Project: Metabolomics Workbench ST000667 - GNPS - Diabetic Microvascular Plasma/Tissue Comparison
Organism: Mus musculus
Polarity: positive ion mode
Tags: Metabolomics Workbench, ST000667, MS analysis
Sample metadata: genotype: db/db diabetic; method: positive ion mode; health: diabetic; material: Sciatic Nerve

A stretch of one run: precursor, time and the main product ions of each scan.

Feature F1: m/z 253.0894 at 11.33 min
59.0634 381
88.9375 22
114.9523 42
116.9687 727
134.9789 68
152.9909 30
159.0113 17
195.0367 999
253.0895 101

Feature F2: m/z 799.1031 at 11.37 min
217.0184 587
393.0324 14
393.0452 21
410.8211 11
411.0461 999
587.0530 13
587.0756 23
605.0742 229
725.6981 32
799.1033 100

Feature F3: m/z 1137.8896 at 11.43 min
116.9672 49
195.0362 847
253.0893 44
853.8532 36
854.7250 54
855.7290 82
880.7612 46
881.7406 58
943.9021 95
991.8618 46
1135.9385 103
1135.9928 367
1137.8950 999

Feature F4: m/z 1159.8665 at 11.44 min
217.0188 28
575.4982 62
577.5146 72
578.5024 23
578.5193 39
579.5199 64
580.5298 21
601.5175 61
602.5217 72
603.5298 154
604.5311 92
605.5432 97
606.5397 57
855.7288 27
857.7568 116
858.7472 24
858.7736 35
859.7383 21
859.7705 74
860.7595 114
881.8533 24
883.7643 44
884.7827 28
885.7753 75
886.7802 131
965.8414 999
992.8832 37
1143.0146 42

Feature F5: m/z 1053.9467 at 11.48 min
59.0631 28
116.9673 7
195.0365 192
196.0380 10
853.8196 11
853.8556 36
881.7598 6
891.8274 8
971.8505 8
993.7644 8
993.8768 33
1036.9430 15
1053.9453 999

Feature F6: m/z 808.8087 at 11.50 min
184.0760 13
257.2523 42
535.5433 999
536.4739 23
537.4796 45
549.4934 53
551.5134 23
563.5666 23
563.5854 23
625.5169 16
628.6216 65
750.5339 62
773.6133 90
791.7834 36
808.8063 739

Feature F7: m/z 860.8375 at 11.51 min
265.2477 10
293.2828 13
517.4937 12
531.5035 9
531.5207 11
533.5258 114
535.5462 15
559.5273 14
559.5497 9
561.4812 28
561.5590 399
563.4993 18
563.5729 269
563.6185 11
575.4924 13
575.5640 8
587.4820 7
587.5746 107
589.5212 15
589.5873 422
601.5214 12
617.6037 11
617.6238 8
675.6055 13
675.6256 23
843.7999 17
843.8224 14
860.8383 999

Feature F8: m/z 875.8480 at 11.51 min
59.0632 22
263.2392 24
265.2551 26
313.2729 21
574.4891 34
575.5025 556
576.5052 999
577.5172 354
578.5225 749
601.5161 355
602.5200 801
603.5332 72
604.5353 212
690.6477 169
858.7640 176

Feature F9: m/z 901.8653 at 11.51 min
59.0643 28
265.2522 20
339.2846 17
574.4835 13
575.5139 13
577.5260 13
599.5003 22
600.4969 44
600.5750 14
601.5146 616
602.5190 999
603.5300 264
604.5346 520
606.5520 20
628.5261 17
866.7635 34
884.7680 198
898.9204 18

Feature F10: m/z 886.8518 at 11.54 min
263.2389 19
265.2516 18
559.5510 43
561.5588 18
573.4948 16
587.5127 59
587.5731 319
589.5156 101
589.5886 445
591.5955 28
599.4760 24
599.5004 24
601.5137 33
601.5357 20
613.5956 21
615.5374 21
615.6003 37
617.6254 19
701.6300 18
808.7859 187
869.7599 15
869.8367 69
881.6983 35
881.7391 46
881.7595 35
881.8714 262
881.9180 22
886.8566 999

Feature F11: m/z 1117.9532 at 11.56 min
237.0831 52
808.7825 22
881.7587 12
881.8732 999
923.8357 158
923.9281 31
953.8453 15
1117.9524 393

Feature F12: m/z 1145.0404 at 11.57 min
575.5063 53
577.5154 178
579.5214 14
587.4904 22
589.5279 86
591.5327 64
601.5147 57
603.5316 31
605.5443 40
615.5284 156
843.7391 21
845.7444 42
845.8000 22
847.7955 21
853.7474 17
857.7512 27
871.7726 273
873.7833 27
881.8611 22
888.7814 18
908.7734 29
908.9075 16
949.8513 16
950.8586 116
980.8615 86
1084.8192 15
1128.0112 20
1145.0350 999

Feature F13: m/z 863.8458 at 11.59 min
59.0637 209
519.4839 62
533.5267 16
549.5584 80
564.5003 206
564.5218 16
564.5425 49
565.5120 105
566.5294 49
575.4966 204
576.5331 49
577.5195 128
578.5257 66
589.5147 66
590.5223 291
592.5409 50
603.5350 50
803.3788 77
863.8419 999

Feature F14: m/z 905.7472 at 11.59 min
577.5226 8
578.5236 13
601.5275 7
603.5314 39
604.5384 88
605.5471 97
606.5516 162
607.5658 11
608.5433 6
623.4869 13
625.5101 19
631.5677 8
632.5685 9
902.8304 12
902.9009 9
905.7532 999

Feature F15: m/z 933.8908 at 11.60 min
59.0623 62
576.4958 22
578.5197 11
604.5270 51
605.5441 11
605.5667 8
606.5296 13
606.5500 34
631.5538 8
632.5452 35
632.5773 42
633.5687 23
633.5952 27
634.5749 80
634.5984 8
660.5836 8
662.6136 12
827.7279 13
851.7076 171
873.0280 14
875.7051 18
879.7336 14
923.8002 9
923.8430 28
923.9181 14
930.8613 19
933.8814 999

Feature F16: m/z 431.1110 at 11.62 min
116.9679 144
134.9787 43
152.9883 22
180.9587 10
195.0356 577
237.0814 999
326.9509 14
386.9959 15
413.0945 11
431.1147 65

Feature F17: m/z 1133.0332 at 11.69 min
549.4886 28
551.5022 40
575.4985 108
577.5153 188
578.5294 7
579.5316 135
603.5344 81
605.5488 100
831.7374 55
833.7527 11
859.7722 113
882.8804 8
896.8960 6
937.9530 6
938.9048 9
938.9460 54
967.8781 14
968.8712 105
1019.8690 6
1019.8932 15
1072.7175 7
1072.7593 10
1072.8707 8
1072.9325 6
1115.9855 10
1116.0201 18
1129.3894 10
1133.0323 999

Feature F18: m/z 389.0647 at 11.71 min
116.9685 306
134.9794 46
152.9892 23
195.0362 999
220.9738 14
263.0194 14
302.9758 14
329.0061 17
345.0156 10
371.0536 166
389.0633 73

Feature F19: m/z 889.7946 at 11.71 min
59.0634 65
534.5224 6
547.5355 5
561.5657 12
562.5604 38
576.5920 10
588.5805 5
589.5076 7
589.5296 7
589.5865 90
590.5190 26
590.5927 160
591.5334 13
592.5294 12
601.5208 9
602.5201 24
604.5390 22
615.6044 7
616.6134 7
617.6081 8
618.6231 37
704.6391 7
802.5401 16
872.7632 10
872.8474 18
886.9406 10
886.9930 5
889.7932 999

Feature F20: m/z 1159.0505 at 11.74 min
263.2395 6
575.5026 48
577.5162 119
579.5286 19
601.5175 152
603.5292 110
605.5482 183
631.5607 12
673.1544 7
673.6496 11
831.7386 11
839.7440 11
857.7500 112
859.7766 87
861.7800 16
867.7590 21
867.7971 11
882.7341 12
882.8455 7
885.7843 186
964.9515 10
993.8724 8
994.8770 112
1098.7729 21
1141.9862 8
1142.0165 26
1142.0900 6
1159.0481 999

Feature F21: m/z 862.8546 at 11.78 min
265.2516 6
285.2764 9
313.3103 6
519.5094 16
533.5275 94
535.5431 35
547.5433 27
549.5630 6
561.5572 169
563.5002 41
563.5731 507
565.5121 13
575.4998 20
575.5736 17
577.5160 23
577.5881 20
589.5165 36
589.5890 220
591.5312 6
591.6041 405
603.5317 13
605.6166 6
617.6224 7
619.6364 8
845.7465 6
845.8253 25
862.8528 999

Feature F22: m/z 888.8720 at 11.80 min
59.0631 12
265.2529 8
293.2839 9
531.5170 6
533.5284 45
545.5265 10
547.5414 15
559.5389 16
561.5577 199
563.5792 6
575.4993 6
575.5765 12
587.5744 16
589.5186 40
589.5880 541
591.5314 26
591.6042 60
601.5153 21
603.5297 21
603.6014 14
615.6040 20
617.6188 303
703.6495 8
801.5333 9
871.7604 6
871.8443 43
888.8678 999

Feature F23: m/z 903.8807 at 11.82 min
59.0634 27
265.2523 13
576.5032 15
601.5154 69
602.5192 140
603.5316 517
604.5346 999
605.5463 69
606.5492 119
630.5506 16
845.6756 16
886.7903 67
900.9172 17

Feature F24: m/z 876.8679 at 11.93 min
265.2528 19
533.5273 22
547.5449 21
549.5566 12
561.5582 35
575.5022 106
575.5730 25
576.5047 61
577.5168 999
577.5891 130
578.5201 42
579.5289 92
589.5909 23
591.6041 15
601.5210 12
602.5216 43
603.5318 670
603.6060 21
604.5363 15
605.5482 40
605.6202 116
691.6503 19
859.7664 44

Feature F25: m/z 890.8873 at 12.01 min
59.0635 111
535.5393 22
547.5519 34
561.5569 164
563.5742 179
575.4974 23
575.5718 74
577.5234 31
577.5945 48
589.5190 28
589.5921 154
591.5337 159
591.6055 610
593.5566 14
603.5282 90
603.6061 58
605.6197 43
617.5515 30
617.6208 154
619.6351 160
631.6250 13
705.6620 12
803.5457 67
873.7641 20
873.8558 36
873.8809 20
887.9904 24
890.8838 999

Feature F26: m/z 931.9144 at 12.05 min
59.0642 381
184.0721 57
602.5133 135
603.5362 371
604.5389 530
629.5751 51
630.5515 158
631.5605 529
632.5667 999
633.5784 90
634.5753 152
849.6902 150
873.7153 529
896.6198 55

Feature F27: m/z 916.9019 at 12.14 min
59.0633 70
349.3463 8
533.5245 26
545.5292 11
547.5303 11
559.5432 14
561.5567 130
573.5504 9
575.5752 23
587.5760 20
589.5911 315
591.6020 9
601.5169 11
603.5306 9
603.6057 18
615.6049 13
617.5584 18
617.6207 502
619.6388 48
631.6353 11
645.6530 203
829.5684 32
858.6940 9
899.8729 58
913.8936 7
916.8992 999

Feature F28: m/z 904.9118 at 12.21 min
265.2516 16
547.5427 15
549.5614 31
561.5615 48
575.5750 80
577.5171 55
577.5894 124
589.5923 66
591.6064 16
602.5210 40
603.5323 520
603.6042 55
604.5368 282
605.5458 999
605.6206 316
606.5530 35
607.5594 55
617.6186 54
619.6366 20
631.5639 61
631.6349 42
633.6524 56
887.7986 45
887.8746 22

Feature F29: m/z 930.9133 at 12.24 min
184.0717 17
561.5559 20
573.5472 14
575.5754 109
587.5748 13
589.5911 52
601.5952 14
603.5331 122
603.6041 291
605.5465 25
617.6181 22
629.5413 20
629.5571 19
630.5605 17
631.5627 190
631.6362 338
633.5740 25
645.6438 20
659.6625 47
872.7117 215
895.6292 27
909.8858 20
909.9116 18
913.8091 32
913.8948 40
913.9242 19
913.9496 16
930.9155 999

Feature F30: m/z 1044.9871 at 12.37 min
521.4569 5
549.4853 34
575.4985 10
577.5149 48
603.5295 118
631.5643 19
659.5974 5
661.6105 7
689.6373 5
717.6743 21
743.6896 9
745.7030 319
747.7191 7
771.7184 85
773.7341 45
799.7537 18
880.7502 10
1027.9680 16
1044.9827 999

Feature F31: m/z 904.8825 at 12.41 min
265.2514 12
533.5265 16
547.5413 13
561.5588 29
575.5731 19
577.5165 59
589.5955 15
602.5174 44
603.5316 490
604.5350 273
605.5449 999
605.6185 33
606.5492 36
607.5573 53
619.6343 17
631.5657 62
633.6490 77
887.7881 42

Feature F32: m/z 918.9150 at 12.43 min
59.0630 109
533.5259 9
547.5466 15
561.5589 65
563.5744 84
575.5733 66
577.5954 17
589.5883 196
591.6057 204
603.5275 10
603.6044 38
605.6235 30
617.6215 94
619.5676 13
619.6369 423
631.6376 26
633.6537 14
645.6558 67
647.6673 85
831.5800 63
836.6633 10
901.8963 30
915.8578 11
918.9166 999

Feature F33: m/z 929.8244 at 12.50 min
59.0634 21
601.5261 42
602.5228 92
603.5289 21
604.5237 26
604.5550 19
606.5419 11
612.2835 15
627.5334 11
629.5510 59
630.5457 129
631.5601 32
632.5662 64
818.5041 20
825.5250 12
832.5346 25
836.5342 32
847.6683 11
850.5396 28
864.5971 24
865.5696 15
869.5088 14
871.6641 18
871.6997 61
894.6349 40
912.8171 35
926.8292 31
929.8328 999

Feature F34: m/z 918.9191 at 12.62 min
59.0632 161
533.5265 120
547.5430 32
561.5593 123
563.5775 24
575.5746 83
589.5906 109
591.6055 65
603.5303 15
617.6152 32
619.5557 22
619.6367 377
633.6464 14
645.6556 22
647.6667 469
831.5799 85
901.8843 30
918.9149 999

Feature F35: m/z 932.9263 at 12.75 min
533.5328 8
547.5435 31
561.5555 89
575.5748 65
577.5875 35
589.5872 133
591.6097 20
603.5281 7
603.6042 67
605.5476 15
605.6177 77
617.6172 34
619.6342 26
631.5646 13
631.6392 19
632.5690 8
633.5784 34
633.6508 289
645.6525 17
647.6691 26
659.5928 9
659.6680 11
661.6807 147
850.6843 16
874.7068 17
915.8988 19
915.9319 7
932.9310 999

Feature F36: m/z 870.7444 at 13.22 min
184.0707 10
209.0006 5
261.2122 6
571.4589 11
571.4823 8
573.4843 152
575.5026 50
597.4660 9
597.4907 28
599.5018 95
632.6238 5
663.6161 8
685.6094 101
706.2305 5
785.6170 6
810.4095 7
810.6241 7
835.7154 6
853.7222 85
870.7447 999

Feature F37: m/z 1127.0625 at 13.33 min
575.5032 6
603.5319 163
825.7710 7
827.7788 371
829.7919 7
853.7947 5
855.8151 8
1110.0406 22
1123.4204 5
1127.0586 999

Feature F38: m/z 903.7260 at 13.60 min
59.0631 7
265.2546 12
266.2541 9
339.2859 7
575.5005 11
576.5170 10
577.5164 6
601.5068 19
601.5248 35
602.5224 94
603.5307 313
604.5355 596
605.5475 42
606.5507 70
623.4915 9
630.5547 25
843.4262 9
845.6863 16
886.3446 9
886.7489 8
886.7831 16
886.8057 32
900.8217 11
900.9515 7
903.7377 999

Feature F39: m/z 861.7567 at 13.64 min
59.0627 56
561.4819 16
562.4940 23
563.4986 16
564.5062 25
575.5121 6
576.5051 46
588.5016 24
590.5125 21
675.6214 12
676.6283 172
861.7645 999

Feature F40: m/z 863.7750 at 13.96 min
59.0650 52
84.0538 14
217.0131 17
564.4941 36
564.5109 18
576.5046 73
578.5260 91
803.4761 64
863.7759 999

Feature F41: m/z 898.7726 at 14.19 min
319.2723 5
599.5009 175
600.5093 6
601.5164 240
603.5347 20
713.6456 21
863.7520 6
881.7559 84
898.7816 999

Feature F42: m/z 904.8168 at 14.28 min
265.2488 7
576.5132 5
577.5215 31
601.5177 5
602.5208 20
603.5327 251
604.5349 155
605.5457 460
606.5513 15
607.5563 29
631.5627 30
817.5682 6
846.6902 11
887.7989 34
904.8241 999

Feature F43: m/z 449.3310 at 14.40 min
59.0633 999
116.9691 71
173.0799 68
195.0365 352
196.0378 144
197.0387 108
217.0209 72
238.9984 257
253.0894 82
254.0958 91
255.0941 128
255.1136 69
255.1527 69
278.9917 172
306.9831 50
318.9837 307
321.0015 56
329.9705 83
344.8983 112
361.0273 185
366.9506 55
367.1062 44
388.9478 164
388.9954 90
389.0893 90
391.0593 57
404.9470 150
405.0211 46

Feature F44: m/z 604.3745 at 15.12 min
87.0471 13
121.0667 15
128.9557 5
163.0747 18
177.1273 195
207.1009 187
217.0182 18
219.1343 15
228.9830 35
239.0026 9
259.0608 10
263.1629 348
268.9796 7
345.0320 11
411.0518 14
435.9608 9
438.9761 12
439.9847 37
441.3093 13
441.9825 13
475.2341 162
500.0358 10
517.9501 14
519.2485 14
531.2941 70
604.3782 999

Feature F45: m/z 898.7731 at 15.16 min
263.2379 12
339.2943 8
599.5072 136
600.5016 17
601.5103 249
603.5199 12
603.5472 19
713.6412 44
821.5900 10
853.7308 5
881.7294 13
881.7582 41
881.7810 16
895.8646 8
898.7761 999

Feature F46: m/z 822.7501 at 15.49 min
433.0302 42
523.4658 467
549.4822 771
551.4996 327
577.5085 301
805.6797 85
822.7451 999

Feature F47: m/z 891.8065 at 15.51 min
59.0627 86
591.5372 48
804.5845 37
881.7453 59
891.8058 999

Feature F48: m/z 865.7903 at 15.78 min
59.0628 71
565.5142 6
680.5677 21
783.5823 48
783.6276 10
787.5815 69
805.4572 24
805.5898 318
865.7931 999

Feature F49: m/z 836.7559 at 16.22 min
59.0633 61
537.4897 89
537.5327 49
549.4809 100
551.4980 90
563.4484 40
563.4990 223
563.5264 66
565.5145 107
577.5162 174
642.4142 43
651.5390 642
653.5983 87
671.0060 44
680.7769 45
716.4973 68
749.4979 169
756.9146 94
773.5076 47
774.5214 83
775.3661 48
776.4811 196
776.8077 65
776.8602 119
818.6458 37
819.5748 37
834.0756 37
836.7572 999

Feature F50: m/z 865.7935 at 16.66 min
59.0632 63
565.5073 6
566.5132 13
591.5350 17
592.5359 45
680.5660 32
783.5674 30
787.5773 74
805.5933 404
865.7902 999

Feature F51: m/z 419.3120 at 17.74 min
64.9795 88
104.9940 96
127.1485 123
128.9539 341
149.0234 810
186.9966 96
195.0340 169
217.0197 161
222.9072 93
232.9678 173
238.9989 229
250.9468 124
254.9801 218
269.0013 154
275.1651 188
292.9944 100
293.1740 107
298.9524 999
314.9864 651
316.9675 153
331.0480 192
332.9511 164
332.9848 299
336.9919 136
338.9633 402
358.9497 400
358.9769 140
419.3115 783
